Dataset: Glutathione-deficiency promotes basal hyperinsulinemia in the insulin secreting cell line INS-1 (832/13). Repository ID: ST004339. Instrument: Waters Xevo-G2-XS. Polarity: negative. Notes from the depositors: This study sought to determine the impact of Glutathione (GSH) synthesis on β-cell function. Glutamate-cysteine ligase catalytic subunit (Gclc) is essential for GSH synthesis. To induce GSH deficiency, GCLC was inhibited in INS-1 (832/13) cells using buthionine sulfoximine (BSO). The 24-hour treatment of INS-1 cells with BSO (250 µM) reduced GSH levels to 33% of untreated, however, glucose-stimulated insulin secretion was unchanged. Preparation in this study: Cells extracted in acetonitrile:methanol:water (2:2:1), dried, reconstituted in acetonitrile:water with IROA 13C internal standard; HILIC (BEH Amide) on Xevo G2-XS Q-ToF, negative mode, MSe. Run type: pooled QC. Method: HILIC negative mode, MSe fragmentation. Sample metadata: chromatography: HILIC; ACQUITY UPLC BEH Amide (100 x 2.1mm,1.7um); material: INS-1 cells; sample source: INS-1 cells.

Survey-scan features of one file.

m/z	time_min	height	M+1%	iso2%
317.084	6.37	8.0e3	-	-
252.098	6.37	6.7e3	-	-
406.120	6.37	6.5e3	-	-
528.078	6.37	6.3e3	-	-
550.061	6.37	5.7e3	-	-
239.087	6.37	5.2e3	-	-
328.114	6.37	4.9e3	-	-
827.391	6.37	4.5e3	-	-
198.056	6.37	4.4e3	-	-
265.146	6.37	3.5e3	-	-
342.120	6.37	3.4e3	-	-
320.100	6.37	3.3e3	-	-
203.065	6.37	3.2e3	-	-
741.081	6.37	2.7e3	-	-
719.096	6.37	2.6e3	-	-
124.006	6.37	2.5e3	-	-
168.026	6.39	5.9e4	-	-
290.089	6.39	4.4e4	-	-
586.175	6.39	4.1e4	16	-
151.061	6.39	4.0e4	-	-
337.061	6.39	3.1e4	12	-
144.065	6.39	3.0e4	-	-
349.069	6.39	1.7e4	-	-
310.102	6.39	1.5e4	-	-
126.055	6.39	1.3e4	-	-
304.059	6.39	1.2e4	-	-
200.056	6.39	1.1e4	-	-
427.147	6.39	1.0e4	-	-
325.183	6.39	9.2e3	-	-
186.076	6.39	8.6e3	-	-
291.086	6.39	7.4e3	-	-
346.125	6.39	6.6e3	-	-
150.058	6.39	6.6e3	-	-
101.023	6.39	6.4e3	-	-
434.993	6.39	6.2e3	-	-
311.167	6.39	6.1e3	-	-
228.048	6.39	5.9e3	-	-
1030.031	6.39	5.6e3	96	-
597.205	6.39	5.3e3	-	-
106.068	6.39	5.2e3	-	-
230.065	6.39	4.8e3	-	-
362.046	6.39	4.5e3	-	-
432.992	6.39	4.4e3	-	-
227.066	6.39	4.1e3	-	-
339.198	6.39	4.0e3	-	-
164.071	6.39	3.8e3	-	-
667.161	6.39	3.2e3	-	-
326.124	6.39	3.1e3	-	-
84.044	6.39	2.8e3	-	-
436.995	6.39	2.8e3	-	-
476.148	6.40	6.9e4	23	-
545.211	6.40	6.0e4	19	10
637.220	6.40	4.3e4	25	-
391.093	6.40	4.1e4	-	-
143.081	6.40	2.6e4	-	-
498.128	6.40	1.7e4	-	-
274.058	6.40	6.9e3	-	-
566.179	6.40	6.8e3	-	-
850.167	6.40	6.6e3	-	-
333.058	6.40	6.2e3	-	-
125.072	6.40	4.8e3	-	-
417.126	6.40	4.6e3	-	-
112.037	6.40	4.4e3	-	-
431.993	6.40	3.9e3	-	-
610.207	6.40	3.9e3	35	-
428.993	6.40	3.7e3	-	-
437.289	6.40	3.5e3	-	-
518.199	6.40	3.4e3	-	-
425.079	6.40	3.2e3	-	-
297.151	6.40	3.1e3	-	-
433.993	6.40	2.8e3	-	-
492.121	6.40	2.5e3	-	-
430.991	6.40	2.4e3	-	-
367.106	6.42	3.1e4	-	-
116.034	6.42	1.9e4	-	-
582.301	6.42	5.0e3	-	-
438.298	6.42	4.7e3	-	-
423.220	6.42	3.6e3	-	-
422.214	6.42	2.9e3	-	-
321.130	6.42	2.6e3	-	-
412.145	6.44	2.4e4	-	-
214.071	6.44	2.0e4	-	-
162.031	6.44	5.9e3	-	-
394.146	6.44	4.1e3	-	-
403.145	6.44	3.6e3	-	-
363.956	6.44	2.8e3	-	-
448.112	6.45	4.3e4	18	-
293.099	6.45	3.1e4	-	-
784.151	6.45	2.5e4	31	-
471.265	6.45	1.7e4	-	-
462.133	6.45	1.3e4	-	-
302.066	6.45	3.9e3	-	-
114.018	6.47	5.2e4	-	-
331.014	6.47	1.0e4	-	-
306.078	6.47	1.0e4	-	-
323.108	6.47	6.7e3	-	-
508.011	6.47	3.7e3	-	-
296.086	6.47	3.2e3	-	-
186.039	6.47	3.1e3	-	-
136.963	6.49	3.2e4	-	-
539.112	6.49	2.9e4	-	-
191.018	6.49	8.4e3	-	-
320.988	6.49	8.0e3	-	-
784.429	6.49	6.2e3	-	-
264.107	6.49	4.9e3	-	-
199.070	6.49	4.4e3	-	-
346.975	6.49	3.6e3	-	-
983.497	6.49	3.4e3	62	-
391.711	6.49	3.4e3	-	-
224.067	6.49	3.4e3	-	-
216.049	6.49	3.3e3	-	-
408.197	6.49	3.1e3	-	-
486.029	6.49	2.9e3	-	-
537.212	6.49	2.8e3	-	-
664.117	6.51	2.8e4	-	-
675.766	6.51	2.5e4	72	-
365.120	6.51	7.2e3	-	-
160.024	6.51	5.4e3	-	-
447.171	6.51	4.1e3	-	-
406.114	6.52	2.2e4	-	-
314.964	6.52	2.0e4	-	-
435.172	6.52	1.3e4	-	-
422.108	6.52	9.1e3	-	-
392.102	6.52	6.9e3	-	-
686.838	6.52	5.1e3	-	-
420.125	6.52	4.9e3	-	-
313.968	6.52	4.3e3	-	-
415.149	6.52	3.0e3	-	-
130.088	6.53	4.8e4	-	-
478.201	6.55	3.4e4	-	-
256.060	6.55	3.4e4	-	-
455.096	6.55	2.7e4	-	-
358.090	6.55	8.7e3	-	-
71.014	6.55	5.6e3	-	-
279.033	6.55	4.4e3	-	-
89.023	6.55	3.6e3	-	-
327.002	6.55	3.3e3	-	-
629.311	6.55	3.1e3	-	-
302.099	6.57	2.7e4	-	-
376.455	6.57	2.2e4	-	-
531.120	6.57	1.0e4	-	-
992.473	6.57	6.6e3	96	-
171.006	6.57	3.6e3	-	-
489.137	6.57	3.1e3	-	-
840.994	6.57	3.0e3	145	-
458.101	6.57	2.8e3	-	-
159.010	6.57	2.6e3	-	-
273.036	6.59	3.6e4	-	-
550.149	6.59	6.9e3	-	-
689.818	6.59	6.7e3	65	-
582.217	6.59	2.9e3	-	-
658.324	6.59	2.4e3	-	-
354.994	6.60	4.0e4	-	-
318.129	6.60	6.8e3	-	-
502.175	6.60	6.7e3	-	-
374.977	6.60	6.4e3	-	-
595.246	6.60	3.6e3	-	-
421.074	6.62	5.9e3	-	-
382.099	6.62	5.6e3	-	-
321.128	6.64	1.8e4	-	-
462.177	6.64	1.6e4	-	-
368.121	6.64	3.5e3	-	-
215.075	6.64	3.1e3	-	-
243.026	6.64	3.0e3	-	-
920.963	6.65	8.1e3	99	-
156.011	6.65	5.2e3	-	-
333.057	6.65	4.7e3	-	-
238.091	6.65	2.8e3	-	-
78.957	6.67	1.6e4	-	-
316.112	6.67	1.1e4	18	-
393.150	6.67	5.5e3	-	-
218.067	6.69	6.9e4	-	-
200.056	6.69	4.1e4	-	-
128.034	6.69	3.2e4	5	-
102.055	6.69	6.9e3	-	-
188.960	6.69	6.6e3	-	-
639.185	6.69	6.0e3	-	-
246.097	6.69	5.9e3	-	-
319.136	6.69	4.8e3	-	-
387.148	6.69	4.5e3	-	-
230.065	6.69	3.6e3	-	-
340.124	6.69	3.4e3	-	-
315.089	6.69	2.9e3	-	-
331.081	6.69	2.8e3	-	-
478.135	6.69	2.5e3	-	-
532.189	6.71	3.5e4	21	6
233.078	6.71	2.1e4	-	-
492.196	6.71	6.2e3	-	-
260.076	6.71	5.1e3	-	-
168.026	6.71	4.7e3	-	-
565.092	6.71	3.9e3	30	-
274.058	6.71	3.6e3	-	-
387.154	6.71	3.0e3	-	-
428.214	6.72	2.2e4	23	-
879.889	6.72	1.9e4	23	-
196.074	6.72	2.8e3	-	-
246.936	6.72	2.5e3	-	-
1144.238	6.74	3.5e4	223	-
439.155	6.74	1.6e4	-	-
1145.899	6.74	1.5e4	-	-
